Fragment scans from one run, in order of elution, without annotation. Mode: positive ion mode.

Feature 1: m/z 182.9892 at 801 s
# mz|relative abundance
97.971|100
98.960|31
100.938|32
101.951|38
113.965|24
115.969|20
116.974|28
122.950|57
126.973|18
130.956|19
141.959|48
143.997|29
150.962|35
158.978|19

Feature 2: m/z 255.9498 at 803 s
# mz|relative abundance
140.918|51
158.931|100
163.957|20
167.914|20
178.073|16
179.904|16
185.909|25
186.928|18
189.933|17
193.903|15
201.912|16
209.951|16
211.919|16
212.926|30

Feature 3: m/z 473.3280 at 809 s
# mz|relative abundance
131.999|34
149.040|37
200.064|100
201.064|38
207.073|36
247.788|53
267.119|73
297.854|37
335.851|37
336.917|47
338.819|39
367.823|40
374.827|45
421.502|35

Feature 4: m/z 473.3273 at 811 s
# mz|relative abundance
150.031|32
167.060|46
199.052|33
200.063|100
207.065|66
223.060|58
266.112|34
318.818|35
333.143|32
347.397|35
365.875|33
408.874|35
431.827|35
446.330|35

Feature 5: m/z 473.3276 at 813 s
# mz|relative abundance
149.043|22
165.968|18
200.064|38
202.063|25
207.068|43
237.969|17
322.389|19
338.940|17
342.827|17
351.814|27
364.985|16
374.344|20
387.299|21
473.322|100

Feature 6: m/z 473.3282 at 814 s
# mz|relative abundance
151.008|32
200.063|100
207.067|64
214.051|34
223.062|72
225.079|35
269.120|33
294.907|68
345.882|35
357.962|34
395.204|33
395.884|35
418.288|33
432.163|43

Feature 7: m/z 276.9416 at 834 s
# mz|relative abundance
152.954|59
158.925|23
165.904|50
183.911|69
186.906|23
191.911|28
194.938|26
195.914|40
211.928|31
212.945|31
213.924|100
230.953|26
231.930|27
234.953|26

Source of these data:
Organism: Acropora yongei
Instrument: maXis
Method: C18 UPLC, positive ESI, maXis Q-TOF
Material: coral tissue extract
Extract: 70% methanol
Title: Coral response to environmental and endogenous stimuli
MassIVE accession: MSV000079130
